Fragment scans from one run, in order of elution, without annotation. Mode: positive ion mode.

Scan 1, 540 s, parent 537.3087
Ion m/z,Height
534.3157,0.40
535.3228,0.14
537.3085,1.00

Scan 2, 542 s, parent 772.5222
Ion m/z,Height
120.9673,0.06
146.9801,0.15
164.0069,0.10
184.0719,1.00
185.0744,0.07
628.5375,0.13
710.5128,0.08
729.4851,0.14
730.4800,0.08
731.4864,0.07
769.4551,0.08
770.4830,0.07
770.5873,0.09
772.5184,0.55

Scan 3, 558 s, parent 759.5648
Ion m/z,Height
146.9802,0.04
184.0711,1.00
185.0741,0.04
697.4645,0.02
756.5383,0.03
757.5156,0.15
758.0159,0.13
759.5654,0.03

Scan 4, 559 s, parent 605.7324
Ion m/z,Height
104.1065,0.16
129.9847,0.05
184.0711,0.68
455.3427,0.19
473.3561,0.08
602.4725,0.12
603.4784,0.12
605.7342,1.00

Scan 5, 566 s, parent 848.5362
Ion m/z,Height
86.0975,0.06
146.9799,0.32
184.0706,0.06
465.2352,0.04
575.4933,0.08
576.5038,0.06
597.4813,0.24
598.4864,0.10
721.4730,0.36
722.4778,0.15
780.5457,1.00
781.5484,0.52
782.5499,0.08
846.5433,0.03

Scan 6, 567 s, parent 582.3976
Ion m/z,Height
581.3877,0.03
582.4004,1.00
582.8509,0.04

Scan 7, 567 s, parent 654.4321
Ion m/z,Height
447.2916,0.05
654.4337,1.00

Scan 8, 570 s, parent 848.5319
Ion m/z,Height
86.0978,0.05
146.9797,0.26
184.0696,0.04
575.4973,0.09
597.4814,0.19
598.4805,0.08
721.4775,0.30
722.4749,0.16
780.5431,1.00
781.5475,0.48
782.5490,0.13
844.5632,0.04
845.0579,0.09
845.5585,0.07

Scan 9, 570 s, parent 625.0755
Ion m/z,Height
393.9653,0.02
475.9885,0.02
477.9850,0.04
540.0013,0.11
558.0121,0.04
622.0237,1.00
623.0254,0.16
625.0795,0.03

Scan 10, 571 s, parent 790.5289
Ion m/z,Height
120.9656,0.09
146.9803,0.12
164.0061,0.23
184.0708,1.00
605.5413,0.09
649.5126,0.29
650.5118,0.12
651.5261,0.09
747.4891,0.15
786.5345,0.16
787.0370,0.39
787.5384,0.28
788.0429,0.09
790.5281,0.27

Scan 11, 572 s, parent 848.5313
Ion m/z,Height
146.9794,0.30
184.0715,0.07
575.4927,0.08
597.4790,0.26
598.4838,0.07
721.4722,0.41
722.4748,0.15
723.4820,0.04
780.5457,1.00
781.5480,0.54
782.5480,0.09
844.5530,0.08
845.0561,0.12
845.5661,0.08

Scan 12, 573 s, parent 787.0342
Ion m/z,Height
120.9656,0.02
146.9797,0.04
164.0060,0.04
184.0710,1.00
185.0740,0.07
627.5293,0.02
649.5101,0.07
650.5154,0.02
729.4758,0.02
747.4859,0.03
783.5624,0.03
784.5744,0.09
787.0350,0.15

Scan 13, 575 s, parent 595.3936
Ion m/z,Height
142.9372,0.79
144.9340,0.07
164.9173,0.07
511.2819,0.10
595.3922,1.00

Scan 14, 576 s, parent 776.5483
Ion m/z,Height
86.0968,0.09
146.9796,1.00
164.9888,0.08
184.0703,0.09
239.2334,0.03
385.2694,0.12
386.2729,0.03
465.2326,0.05
575.4981,0.43
576.5008,0.10
597.4798,0.81
598.4830,0.21
721.4706,0.88
722.4750,0.24

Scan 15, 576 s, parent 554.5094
Ion m/z,Height
142.9368,0.25
144.9361,0.02
160.9463,0.03
252.2656,0.17
253.2657,0.05
264.2655,1.00
265.2677,0.17
282.2762,0.22
283.2782,0.07
488.4708,0.03
489.4836,0.02
518.4870,0.03
536.4976,0.05
551.6279,0.05

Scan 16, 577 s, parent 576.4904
Ion m/z,Height
142.9377,0.05
164.9177,0.15
558.4775,0.02
573.4876,0.02
574.4761,0.03
576.4897,1.00

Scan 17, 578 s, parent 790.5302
Ion m/z,Height
120.9643,0.11
146.9796,0.21
164.0069,0.25
184.0706,1.00
647.4981,0.14
649.5095,0.31
650.5150,0.15
729.4745,0.16
747.4876,0.18
786.5278,0.11
787.0364,0.32
787.5361,0.24
788.5490,0.15
790.5277,0.28

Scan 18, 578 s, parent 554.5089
Ion m/z,Height
142.9367,1.00
144.9346,0.09
252.2650,0.18
264.2658,0.89
265.2687,0.30
282.2744,0.26
536.5017,0.06
537.4250,0.11
551.6285,0.11
552.6237,0.06

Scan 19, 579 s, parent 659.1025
Ion m/z,Height
658.4122,0.03
658.6543,0.03
658.7652,0.71
659.1005,1.00
659.4345,0.52

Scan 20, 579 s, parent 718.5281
Ion m/z,Height
95.0886,0.03
123.1149,0.03
142.9379,0.05
164.9192,0.11
184.0713,0.23
232.9024,0.06
239.2372,0.04
265.2491,0.03
282.2788,0.04
308.2891,0.05
575.4942,0.04
577.5135,1.00
578.5134,0.36
579.5197,0.06

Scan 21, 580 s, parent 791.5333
Ion m/z,Height
120.9651,0.11
146.9800,0.29
164.0063,0.25
184.0710,1.00
605.5407,0.11
627.5280,0.10
649.5093,0.34
650.5114,0.15
653.5451,0.13
729.4799,0.16
747.4863,0.23
780.5432,0.11
788.5497,0.12
791.5299,0.12

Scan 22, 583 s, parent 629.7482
Ion m/z,Height
571.3646,0.06
626.5084,0.05
627.4982,0.04
627.9131,0.04
629.7473,1.00

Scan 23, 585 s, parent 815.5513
Ion m/z,Height
146.9800,0.13
164.0062,0.03
184.0703,0.80
185.0730,0.03
207.9932,0.06
627.5229,0.03
629.5363,0.03
631.4931,0.04
755.4886,0.09
756.4905,0.03
812.5115,0.17
813.5148,0.09
813.6703,0.03
815.5522,1.00

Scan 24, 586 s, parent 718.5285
Ion m/z,Height
95.0847,0.03
164.9192,0.03
184.0689,0.07
239.2330,0.08
265.2482,0.07
308.2919,0.04
313.2648,0.02
339.2838,0.04
577.5113,1.00
578.5152,0.37
579.5204,0.08
692.7841,0.02
716.7933,0.06

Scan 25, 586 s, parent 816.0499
Ion m/z,Height
146.9796,0.07
164.0052,0.03
184.0699,0.73
207.9936,0.05
629.5432,0.02
631.4983,0.04
674.5123,0.03
755.4906,0.10
756.4917,0.06
757.5014,0.03
812.5024,0.08
813.5097,0.09
814.5414,0.10
816.0558,1.00

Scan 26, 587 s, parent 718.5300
Ion m/z,Height
109.1004,0.03
121.1011,0.03
137.1295,0.02
164.9170,0.03
184.0711,0.08
239.2319,0.05
265.2495,0.06
308.2903,0.06
313.2726,0.04
339.2862,0.05
577.5112,1.00
578.5148,0.35
579.5195,0.09
716.7904,0.07

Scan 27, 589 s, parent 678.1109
Ion m/z,Height
142.9352,0.06
184.0704,0.09
640.4384,0.06
640.9448,0.08
674.4873,0.15
675.4285,0.07
675.5041,0.25
676.4354,0.07
678.1137,1.00

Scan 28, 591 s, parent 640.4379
Ion m/z,Height
173.1539,0.02
637.4190,0.02
638.7376,0.02
640.4363,1.00

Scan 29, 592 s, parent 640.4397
Ion m/z,Height
638.7334,0.05
640.4381,1.00

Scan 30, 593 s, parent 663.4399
Ion m/z,Height
226.9455,0.14
252.8730,0.06
457.3709,0.06
660.4107,0.06
661.4089,0.05
661.4547,0.12
663.4382,1.00

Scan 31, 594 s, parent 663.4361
Ion m/z,Height
226.9462,0.06
457.3561,0.18
660.4178,0.05
661.4152,0.08
663.4329,1.00

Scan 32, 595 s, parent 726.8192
Ion m/z,Height
146.9785,0.19
158.9657,0.09
184.0704,0.78
216.9196,0.10
226.9471,0.08
457.3574,0.13
545.4422,0.11
669.4200,0.17
686.4276,0.11
723.5491,0.40
724.5565,0.10
724.6779,0.08
725.1244,0.08
726.8089,1.00

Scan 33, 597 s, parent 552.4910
Ion m/z,Height
142.9357,0.10
250.2497,0.24
251.2521,0.05
262.2482,1.00
263.2528,0.24
264.2610,0.04
272.2487,0.03
280.2595,0.17
281.2641,0.03
282.2791,0.02
516.4712,0.04
517.4782,0.02
534.4793,0.03
550.6199,0.12

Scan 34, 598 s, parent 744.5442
Ion m/z,Height
120.9634,0.06
164.0062,0.13
184.0691,0.16
265.2466,0.07
578.5238,0.06
600.4996,0.18
603.5255,1.00
604.5292,0.51
605.5377,0.11
741.4877,0.49
741.8197,0.39
742.1495,0.34
742.4878,0.21
742.8224,0.09

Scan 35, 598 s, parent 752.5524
Ion m/z,Height
146.9793,0.38
184.0688,1.00
279.2697,0.08
364.2556,0.12
389.2991,0.49
390.3028,0.13
549.4789,0.11
570.5154,0.07
571.4652,0.17
695.4537,0.22
726.8165,0.13
727.1498,0.09
727.4833,0.07
750.8120,0.10

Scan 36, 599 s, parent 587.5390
Ion m/z,Height
558.0149,0.04
585.3857,0.13
585.7194,0.08
587.5420,1.00

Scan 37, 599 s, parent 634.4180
Ion m/z,Height
158.9618,0.04
226.9492,0.28
429.3265,0.08
631.4023,0.05
631.4875,0.03
634.4227,1.00

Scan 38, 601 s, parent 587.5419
Ion m/z,Height
158.9633,0.05
455.3443,0.03
518.3135,0.04
584.3843,0.03
584.4582,0.04
585.3854,0.10
585.4585,0.04
585.7213,0.13
586.0255,0.03
587.5419,1.00

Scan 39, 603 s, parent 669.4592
Ion m/z,Height
158.9631,0.05
226.9469,0.10
311.2927,0.03
536.3365,0.04
649.0916,0.04
667.9219,0.04
669.4612,1.00

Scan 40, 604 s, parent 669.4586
Ion m/z,Height
158.9634,0.03
226.9465,0.03
666.5038,0.02
669.4588,1.00

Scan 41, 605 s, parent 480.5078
Ion m/z,Height
184.8844,0.04
228.2295,0.06
256.2571,0.04
284.2866,0.04
411.3184,0.04
478.5288,0.12
480.5066,1.00

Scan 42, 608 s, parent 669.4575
Ion m/z,Height
90.9778,0.04
158.9613,0.04
226.9469,0.11
311.2855,0.05
667.6393,0.04
669.4559,1.00

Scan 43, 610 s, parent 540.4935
Ion m/z,Height
129.9891,0.03
200.9507,0.05
238.2496,0.24
239.2538,0.04
250.1957,0.04
250.2492,1.00
251.2524,0.20
252.2621,0.05
264.2644,0.18
265.2679,0.06
268.2597,0.15
282.2738,0.05
504.4725,0.06
537.6075,0.09

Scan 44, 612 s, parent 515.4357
Ion m/z,Height
142.9372,0.05
513.4210,0.04
515.4363,1.00

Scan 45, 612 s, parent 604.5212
Ion m/z,Height
226.9492,0.03
265.9572,0.05
536.3312,0.06
537.4196,0.12
538.4178,0.04
601.4038,0.03
601.5207,0.16
601.8887,0.03
602.5236,0.12
604.5198,1.00

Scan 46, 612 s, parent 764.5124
Ion m/z,Height
164.0049,0.19
184.0709,0.27
239.2299,0.07
313.2691,0.07
603.5336,0.08
623.4955,1.00
624.4977,0.36
625.5075,0.20
626.5049,0.06
723.4907,0.09
760.8357,0.14
761.1648,0.14
761.4963,0.09
762.4965,0.11

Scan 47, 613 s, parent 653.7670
Ion m/z,Height
226.9454,0.07
653.7679,1.00

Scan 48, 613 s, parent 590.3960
Ion m/z,Height
129.9832,0.03
142.9359,0.10
158.9619,0.04
226.9457,0.04
252.8703,0.03
587.5407,0.73
588.5446,0.31
590.3943,1.00

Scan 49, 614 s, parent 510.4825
Ion m/z,Height
142.9347,0.18
224.2374,0.09
236.2339,0.44
237.2360,0.08
250.2473,0.10
252.2659,0.13
254.2429,0.07
264.2648,1.00
265.2660,0.22
266.2720,0.05
282.2747,0.18
283.2659,0.04
492.5353,0.06
507.3203,0.04

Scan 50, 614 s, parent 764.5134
Ion m/z,Height
120.9643,0.08
164.0060,0.22
184.0698,0.20
226.9463,0.10
385.2671,0.08
603.5348,0.08
623.4958,1.00
624.5028,0.35
625.5046,0.16
627.5338,0.07
723.4855,0.07
760.8337,0.08
761.4957,0.13
762.4982,0.11

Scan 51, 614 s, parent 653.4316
Ion m/z,Height
158.9637,0.06
216.9201,0.05
226.9521,0.06
264.2619,0.05
653.4318,1.00

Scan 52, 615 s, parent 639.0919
Ion m/z,Height
90.9761,0.05
129.9858,0.06
158.9611,0.07
639.0934,1.00

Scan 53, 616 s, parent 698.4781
Ion m/z,Height
226.9505,0.11
265.9575,0.03
311.2903,0.14
312.2877,0.04
562.4717,0.05
682.4448,0.03
694.9650,0.04
695.2266,0.03
695.4125,0.03
695.4592,0.04
696.4850,0.03
696.6462,0.05
698.4793,1.00

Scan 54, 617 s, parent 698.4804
Ion m/z,Height
129.9876,0.02
158.9624,0.06
184.0718,0.02
226.9471,0.10
311.2894,0.11
694.9618,0.02
695.2233,0.03
695.4720,0.06
695.9540,0.03
696.6380,0.03
696.8001,0.03
698.4796,1.00

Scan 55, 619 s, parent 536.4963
Ion m/z,Height
129.9851,0.06
224.2361,0.06
236.2330,0.32
237.2362,0.07
250.2475,0.17
252.2658,0.10
262.2487,1.00
263.2512,0.19
264.2643,0.64
265.2663,0.14
280.2617,0.18
281.2606,0.08
282.2757,0.17
518.4954,0.07

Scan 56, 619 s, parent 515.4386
Ion m/z,Height
142.9359,0.05
158.9611,0.05
226.9485,0.05
236.2330,0.06
250.2469,0.05
262.2476,0.18
264.2644,0.15
515.4390,1.00

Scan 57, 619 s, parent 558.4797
Ion m/z,Height
158.9624,0.10
216.9182,0.15
226.9485,0.13
492.2923,0.05
558.4786,1.00

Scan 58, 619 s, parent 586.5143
Ion m/z,Height
158.9628,0.08
216.9193,0.05
226.9472,0.08
243.9434,0.03
252.2659,0.07
264.2650,1.00
265.2674,0.16
282.2756,0.14
283.2776,0.03
518.3204,0.03
519.3297,0.03
568.4965,0.06
569.4978,0.04

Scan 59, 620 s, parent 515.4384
Ion m/z,Height
142.9365,0.06
158.9612,0.08
184.8876,0.05
264.2619,0.17
513.4163,0.05
515.4382,1.00

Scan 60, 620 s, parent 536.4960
Ion m/z,Height
129.9868,0.18
169.9846,0.11
236.2327,0.24
250.2494,0.18
252.2677,0.14
262.2499,0.95
263.2570,0.16
264.2656,1.00
265.2675,0.29
265.9576,0.08
270.3163,0.08
280.2597,0.23
282.2732,0.15
518.4918,0.08

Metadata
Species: Mus musculus
MS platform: impact
Preparation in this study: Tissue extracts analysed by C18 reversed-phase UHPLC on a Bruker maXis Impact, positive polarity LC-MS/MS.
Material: vagina
Method: C18 RP-UHPLC positive maXis Impact
Treatment: Candida colonization
Keywords: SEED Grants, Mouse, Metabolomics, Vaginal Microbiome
